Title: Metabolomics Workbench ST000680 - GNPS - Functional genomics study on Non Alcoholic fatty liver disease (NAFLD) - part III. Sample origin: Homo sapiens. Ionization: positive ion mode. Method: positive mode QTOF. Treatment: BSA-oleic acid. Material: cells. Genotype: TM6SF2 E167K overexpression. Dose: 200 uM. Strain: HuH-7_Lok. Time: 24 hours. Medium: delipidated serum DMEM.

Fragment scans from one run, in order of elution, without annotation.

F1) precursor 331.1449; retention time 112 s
- 331.147; 137
- 314.143; 62
- 313.142; 85
- 235.147; 1000
- 234.137; 40
- 223.151; 51
- 220.123; 653
- 206.090; 38
- 205.104; 103
- 150.028; 37
- 149.024; 51
- 91.055; 31

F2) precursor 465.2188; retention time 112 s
- 465.214; 250
- 331.149; 477
- 313.221; 31
- 313.129; 167
- 301.141; 52
- 299.118; 60
- 281.105; 101
- 237.162; 274
- 235.147; 1000
- 225.069; 157
- 223.151; 156
- 220.124; 257
- 209.131; 37
- 195.118; 30
- 165.046; 36
- 145.103; 41
- 131.083; 44
- 119.085; 73
- 59.063; 333

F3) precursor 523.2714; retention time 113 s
- 523.269; 1000
- 521.594; 13
- 505.372; 8
- 505.347; 59
- 463.308; 15
- 463.297; 6
- 359.196; 7
- 340.328; 10
- 340.287; 13
- 235.139; 12
- 185.076; 32
- 184.072; 168
- 104.106; 24
- 59.062; 150

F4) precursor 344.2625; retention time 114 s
- 344.261; 1000
- 327.229; 82
- 327.194; 21
- 327.078; 408
- 327.012; 69
- 326.163; 22
- 326.033; 16
- 309.273; 53
- 309.228; 27
- 298.256; 76
- 281.232; 18
- 255.210; 24
- 251.043; 23
- 251.007; 23
- 240.268; 117
- 228.097; 22
- 215.023; 44
- 174.993; 16
- 152.067; 19
- 98.982; 37
- 95.086; 16
- 87.030; 18

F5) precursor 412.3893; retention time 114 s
- 412.391; 1000
- 395.383; 20
- 394.271; 20
- 100.113; 18
- 59.063; 385

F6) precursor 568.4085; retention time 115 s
- 568.404; 149
- 510.354; 1000
- 492.348; 54
- 184.072; 113

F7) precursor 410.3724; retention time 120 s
- 410.374; 1000
- 393.287; 13
- 393.265; 9
- 392.318; 13
- 352.313; 7
- 327.162; 8
- 150.026; 10
- 149.021; 10
- 132.139; 31
- 59.063; 226

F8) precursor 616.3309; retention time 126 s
- 614.392; 191
- 599.451; 346
- 599.377; 94
- 581.480; 77
- 563.458; 81
- 556.247; 81
- 554.020; 81
- 553.339; 181
- 531.271; 123
- 486.216; 75
- 453.351; 96
- 441.315; 130
- 417.271; 122
- 417.251; 96
- 416.263; 140
- 364.197; 65
- 219.178; 146
- 205.158; 135
- 179.111; 86
- 133.088; 91
- 86.097; 81
- 86.072; 1000

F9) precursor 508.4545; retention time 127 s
- 508.458; 942
- 491.268; 75
- 491.222; 1000
- 490.215; 103
- 435.164; 548
- 434.148; 114
- 433.154; 53
- 379.094; 658
- 378.099; 247
- 377.096; 74
- 367.306; 33
- 323.037; 183
- 322.031; 117
- 321.027; 114
- 280.117; 43
- 148.023; 39
- 147.021; 81
- 88.113; 250

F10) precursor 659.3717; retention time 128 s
- 659.371; 1000
- 460.290; 49
- 129.103; 527
- 128.121; 50
- 87.058; 128

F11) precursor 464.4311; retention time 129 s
- 464.428; 1000
- 447.366; 40
- 447.323; 40
- 447.110; 20
- 446.317; 45
- 345.206; 18
- 303.222; 49
- 292.315; 40
- 292.288; 48
- 226.035; 21
- 147.062; 23
- 88.113; 476
- 74.099; 35
- 60.087; 15

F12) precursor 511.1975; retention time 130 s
- 511.197; 1000
- 509.564; 10
- 494.247; 17
- 493.344; 121
- 492.319; 14
- 476.217; 24
- 463.287; 14
- 455.137; 284
- 449.207; 9
- 429.263; 47
- 328.306; 20
- 325.222; 10
- 185.078; 51
- 184.073; 222
- 124.998; 15
- 105.117; 9
- 104.109; 61
- 86.100; 9

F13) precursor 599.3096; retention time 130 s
- 599.312; 1000
- 582.247; 92
- 582.226; 25
- 581.485; 27
- 539.320; 34
- 539.234; 23
- 531.278; 678
- 526.298; 28
- 470.236; 54
- 411.177; 46
- 397.199; 88
- 307.123; 21
- 263.131; 41
- 133.065; 62
- 119.088; 91
- 69.048; 86

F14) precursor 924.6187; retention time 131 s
- 924.617; 264
- 531.273; 32
- 394.351; 1000
- 377.326; 560
- 195.122; 244

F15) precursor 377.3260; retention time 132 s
- 360.315; 32
- 336.222; 84
- 321.030; 99
- 317.186; 164
- 295.195; 1000
- 261.056; 31
- 261.040; 40
- 256.965; 249
- 217.051; 52
- 195.121; 729
- 151.096; 46
- 149.018; 36
- 147.023; 54
- 133.084; 162
- 89.060; 112
- 57.073; 50

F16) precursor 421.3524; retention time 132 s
- 421.348; 1000
- 404.313; 221
- 386.346; 144
- 380.198; 143
- 379.221; 214
- 361.214; 948
- 361.149; 244
- 339.272; 101
- 339.228; 405
- 320.243; 148
- 320.081; 197
- 314.003; 130
- 298.000; 253
- 279.217; 825
- 257.011; 88
- 239.151; 85
- 231.007; 195
- 186.089; 113
- 161.127; 116
- 89.118; 136
- 88.111; 267
- 59.064; 134

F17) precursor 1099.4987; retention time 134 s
- 1099.500; 266
- 1039.642; 31
- 569.229; 1000

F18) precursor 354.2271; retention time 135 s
- 354.232; 496
- 337.303; 48
- 337.277; 44
- 337.216; 34
- 336.222; 53
- 313.215; 105
- 296.190; 36
- 295.195; 1000
- 175.135; 33

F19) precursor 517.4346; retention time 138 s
- 517.438; 1000
- 499.359; 42
- 461.192; 27
- 461.172; 20
- 457.324; 13
- 457.313; 67
- 457.244; 13
- 457.225; 13
- 457.180; 13
- 405.124; 50
- 397.186; 25
- 396.282; 75
- 369.164; 24
- 295.189; 21
- 223.048; 9
- 122.071; 85
- 59.062; 191

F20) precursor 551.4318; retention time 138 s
- 534.324; 91
- 534.291; 1000
- 533.298; 142
- 491.252; 117
- 400.211; 53
- 399.211; 158
- 310.134; 31
- 295.192; 862
- 280.128; 103
- 275.176; 44
- 237.160; 122
- 185.075; 60
- 184.070; 83
- 134.076; 51
- 133.068; 61
- 120.091; 166
- 120.084; 38
- 119.087; 378

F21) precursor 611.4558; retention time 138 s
- 551.436; 1000
- 551.287; 47
- 524.382; 216
- 416.024; 41
- 356.084; 63
- 355.226; 63
- 355.068; 76
- 333.167; 195
- 333.144; 49
- 295.196; 968
- 132.138; 31

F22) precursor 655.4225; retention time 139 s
- 638.366; 276
- 638.313; 1000
- 638.271; 552
- 620.505; 272
- 613.549; 338
- 597.530; 911
- 595.516; 533
- 595.394; 267
- 579.520; 742
- 579.499; 714
- 579.480; 329
- 577.093; 394
- 573.421; 262
- 535.446; 375
- 377.307; 439
- 377.253; 477
- 377.194; 265
- 301.216; 355
- 301.203; 332
- 301.140; 860
- 279.211; 456
- 59.062; 268

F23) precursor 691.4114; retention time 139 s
- 691.414; 459
- 413.266; 1000
- 301.290; 35
- 301.141; 287
- 300.294; 54

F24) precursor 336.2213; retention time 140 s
- 319.286; 161
- 295.196; 1000
- 294.973; 51
- 253.148; 54
- 223.101; 45
- 207.148; 32
- 192.095; 52
- 169.083; 39
- 151.100; 124
- 150.026; 115
- 149.021; 174
- 133.070; 35

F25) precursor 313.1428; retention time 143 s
- 313.147; 597
- 296.267; 43
- 295.190; 87
- 281.245; 56
- 263.228; 51
- 239.076; 62
- 220.117; 31
- 205.086; 289
- 149.022; 1000
- 130.160; 38
- 109.104; 31
- 91.055; 629
- 59.061; 36

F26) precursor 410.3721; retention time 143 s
- 410.373; 1000
- 393.348; 15
- 393.296; 196
- 392.369; 45
- 392.301; 30
- 369.226; 58
- 262.151; 98
- 168.037; 10
- 159.116; 38
- 151.033; 47
- 150.027; 137
- 149.022; 150
- 132.137; 68
- 114.137; 16
- 88.114; 57
- 71.088; 26
- 59.064; 247
- 57.074; 11

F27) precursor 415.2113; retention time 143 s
- 415.212; 1000
- 398.321; 44
- 398.297; 52
- 397.323; 29
- 397.293; 110
- 379.314; 57
- 370.322; 43
- 355.240; 28
- 355.218; 94
- 354.326; 42
- 303.219; 103
- 302.143; 51
- 295.194; 379
- 285.226; 37
- 281.131; 99
- 193.195; 31
- 136.944; 35
- 135.075; 67
- 133.067; 43
- 119.084; 392
- 91.049; 56
- 59.061; 90

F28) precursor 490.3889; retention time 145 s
- 490.388; 1000
- 473.314; 206
- 473.280; 46
- 455.367; 90
- 455.333; 191
- 432.368; 44
- 359.317; 40
- 341.308; 58
- 341.286; 39
- 321.043; 38
- 207.986; 30
- 100.110; 192

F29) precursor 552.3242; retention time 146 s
- 552.329; 1000
- 534.381; 130
- 511.311; 35
- 511.208; 23
- 494.241; 34
- 476.231; 67
- 184.083; 52
- 184.073; 48
- 120.091; 34
- 104.108; 29
- 88.112; 160

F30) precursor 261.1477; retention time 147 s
- 208.177; 176
- 201.072; 86
- 201.057; 345
- 201.028; 259
- 200.018; 258
- 178.058; 81
- 174.101; 80
- 160.045; 154
- 160.006; 308
- 159.994; 77
- 113.058; 259
- 99.978; 244
- 98.978; 1000

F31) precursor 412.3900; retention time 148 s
- 412.389; 1000
- 395.403; 13
- 376.341; 37
- 376.319; 374
- 376.295; 12
- 371.258; 49
- 371.161; 55
- 353.261; 24
- 352.051; 12
- 327.228; 257
- 311.272; 33
- 147.114; 31
- 81.075; 34
- 59.073; 27
- 59.063; 163

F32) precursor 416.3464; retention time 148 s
- 399.351; 1000
- 399.330; 446
- 399.267; 775
- 381.322; 624
- 303.148; 40
- 301.145; 158
- 283.163; 38
- 179.101; 92
- 136.080; 80
- 133.064; 79
- 119.083; 261
- 117.064; 49
- 111.042; 60
- 88.114; 107
- 59.062; 95

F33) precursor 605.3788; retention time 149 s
- 544.200; 41
- 387.164; 48
- 327.226; 1000
- 323.209; 240
- 322.215; 275
- 321.211; 202
- 301.143; 454

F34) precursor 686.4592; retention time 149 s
- 686.457; 187
- 669.317; 43
- 645.330; 156
- 645.301; 112
- 637.308; 170
- 626.449; 1000
- 626.306; 98
- 625.445; 176
- 581.238; 94
- 525.180; 31
- 408.314; 73
- 404.218; 31
- 391.286; 797
- 279.157; 226
- 205.087; 47
- 167.033; 48
- 149.023; 184

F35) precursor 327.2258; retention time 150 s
- 327.227; 1000
- 310.292; 10
- 310.275; 12
- 310.175; 13
- 309.290; 7
- 253.189; 5
- 251.053; 12
- 250.993; 13
- 223.111; 5
- 215.029; 13
- 174.994; 20
- 155.086; 7
- 153.070; 5
- 152.062; 6
- 98.985; 23

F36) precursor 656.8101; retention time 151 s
- 656.802; 233
- 654.329; 95
- 640.310; 133
- 639.310; 1000
- 638.307; 42
- 637.303; 600
- 583.246; 394
- 582.242; 104
- 581.242; 200
- 527.185; 79
- 526.178; 40
- 525.176; 52

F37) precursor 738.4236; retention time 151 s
- 738.417; 1000
- 637.300; 398
- 581.241; 156
- 525.179; 25
- 102.128; 148
- 102.091; 45

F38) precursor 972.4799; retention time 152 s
- 972.477; 265
- 655.334; 46
- 654.330; 400
- 638.310; 143
- 637.303; 1000
- 581.240; 205
- 525.176; 33

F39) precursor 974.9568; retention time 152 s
- 974.956; 653
- 966.445; 46
- 660.291; 49
- 659.286; 718
- 654.330; 217
- 640.312; 33
- 639.311; 54
- 638.306; 126
- 637.304; 1000
- 581.240; 153

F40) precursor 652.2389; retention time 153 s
- 644.283; 47
- 638.312; 110
- 637.324; 47
- 637.301; 122
- 635.357; 47
- 635.287; 1000
- 592.489; 45
- 581.247; 127
- 581.220; 45
- 579.233; 73
- 579.221; 86
- 321.204; 67
- 281.084; 31

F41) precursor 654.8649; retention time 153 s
- 638.309; 783
- 637.303; 1000
- 582.245; 255
- 581.242; 631
- 526.182; 58
- 525.179; 199
- 469.116; 42
- 393.085; 65
- 337.023; 68

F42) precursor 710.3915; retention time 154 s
- 710.390; 1000
- 638.313; 13
- 637.305; 317
- 581.240; 135
- 525.196; 13
- 525.170; 27
- 74.098; 71

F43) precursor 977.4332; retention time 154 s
- 977.431; 767
- 660.295; 67
- 659.284; 1000

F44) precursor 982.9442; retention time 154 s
- 982.945; 461
- 676.263; 86
- 675.260; 1000
- 654.332; 211
- 638.299; 48
- 637.301; 915
- 581.238; 117
- 525.180; 34

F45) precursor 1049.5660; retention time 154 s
- 1049.567; 1000
- 659.285; 452
- 413.325; 209
- 413.266; 545

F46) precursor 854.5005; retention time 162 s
- 794.290; 39
- 735.279; 40
- 659.287; 83
- 654.334; 577
- 638.312; 40
- 637.304; 1000
- 581.248; 131
- 413.270; 48

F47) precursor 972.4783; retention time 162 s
- 972.475; 248
- 654.331; 283
- 638.307; 61
- 637.304; 1000
- 581.240; 151

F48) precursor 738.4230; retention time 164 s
- 738.422; 1000
- 721.435; 6
- 721.359; 16
- 678.528; 6
- 665.387; 5
- 637.304; 115
- 621.263; 6
- 609.326; 10
- 581.243; 38
- 525.180; 9
- 102.129; 133
- 102.093; 10
- 101.109; 11

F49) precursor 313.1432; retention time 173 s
- 313.143; 691
- 245.217; 33
- 205.086; 367
- 170.113; 31
- 149.022; 1000
- 91.056; 788

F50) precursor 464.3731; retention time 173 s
- 464.374; 1000
- 431.081; 41
- 402.273; 20
- 379.267; 229
- 343.018; 82
- 341.013; 54
- 223.064; 59
- 207.028; 28
- 171.136; 58
- 88.114; 37
- 74.097; 585
- 59.064; 45

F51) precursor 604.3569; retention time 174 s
- 604.362; 1000
- 587.423; 29
- 587.337; 39
- 587.303; 65
- 563.260; 38
- 563.237; 19
- 544.213; 38
- 531.289; 81
- 531.254; 47
- 325.273; 15
- 263.139; 26
- 185.074; 16
- 133.087; 19
- 119.086; 22
- 74.098; 76
- 59.071; 9

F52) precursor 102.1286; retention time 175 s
- 102.128; 812
- 60.084; 207
- 60.047; 1000

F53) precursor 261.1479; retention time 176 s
- 243.023; 214
- 201.072; 65
- 159.022; 58
- 158.998; 288
- 142.033; 163
- 141.006; 109
- 140.000; 104
- 99.975; 457
- 98.985; 136
- 98.975; 1000

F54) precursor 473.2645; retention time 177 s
- 473.264; 1000
- 455.389; 27
- 413.263; 256
- 361.143; 32
- 88.113; 827
- 88.077; 39
- 59.063; 141

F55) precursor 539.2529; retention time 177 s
- 495.311; 158
- 483.217; 104
- 483.205; 104
- 483.195; 208
- 481.262; 104
- 456.194; 152
- 447.219; 50
- 373.096; 183
- 261.104; 268
- 231.075; 468
- 184.075; 32
- 175.019; 340
- 159.080; 1000
- 145.062; 57
- 144.064; 57
- 131.088; 242
- 131.046; 217
- 107.048; 73
- 105.031; 49
- 79.055; 63

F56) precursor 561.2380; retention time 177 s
- 561.238; 1000
- 476.350; 14
- 283.225; 33
- 88.120; 12
- 59.067; 10

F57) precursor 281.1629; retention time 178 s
- 281.166; 414
- 207.091; 186
- 206.087; 86
- 205.089; 39
- 151.028; 1000
- 150.026; 840
- 149.022; 576
- 123.033; 31
- 122.031; 56
- 121.033; 44

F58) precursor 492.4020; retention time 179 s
- 492.404; 539
- 475.297; 135
- 457.345; 44
- 419.235; 34
- 391.298; 30
- 369.008; 33
- 363.184; 33
- 102.129; 1000

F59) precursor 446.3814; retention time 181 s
- 411.347; 292
- 411.309; 560
- 405.314; 145
- 384.000; 282
- 383.338; 188
- 373.242; 626
- 325.159; 87
- 271.163; 158
- 219.107; 320
- 219.082; 71
- 191.085; 166
- 168.118; 47
- 97.099; 47
- 88.116; 68
- 60.081; 112
- 60.066; 314
- 59.064; 1000

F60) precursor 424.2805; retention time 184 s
- 424.279; 1000
- 422.271; 49
- 407.337; 61
- 407.159; 22
- 406.396; 14
- 389.332; 27
- 389.268; 23
- 383.268; 13
- 383.237; 23
- 351.221; 12
- 323.224; 89
- 310.142; 12
- 282.158; 23
- 266.159; 51
- 266.141; 14
- 265.141; 13
- 239.153; 26
- 239.144; 51
- 237.149; 232
- 222.121; 18
- 133.087; 19
- 96.993; 42

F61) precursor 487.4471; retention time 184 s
- 487.447; 1000
- 470.384; 335
- 470.328; 67
- 446.239; 272
- 427.294; 575
- 427.281; 106
- 427.258; 96
- 367.279; 197
- 353.305; 87
- 340.310; 85
- 309.208; 54
- 301.135; 188
- 244.183; 72
- 209.080; 149
- 175.039; 61
- 157.030; 77
- 133.061; 71
- 123.084; 51
- 102.129; 768
- 97.076; 345
- 88.115; 72
- 59.065; 71

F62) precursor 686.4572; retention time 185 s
- 686.462; 168
- 408.310; 85
- 391.284; 1000
- 279.159; 367
- 205.087; 97
- 167.034; 59
- 149.023; 256
- 113.132; 30

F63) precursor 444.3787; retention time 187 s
- 444.380; 1000
- 426.346; 42
- 403.358; 30
- 384.257; 59
- 384.245; 92
- 383.260; 40
- 324.236; 57
- 310.215; 593
- 309.209; 288
- 153.089; 19
- 132.139; 35
- 59.062; 305
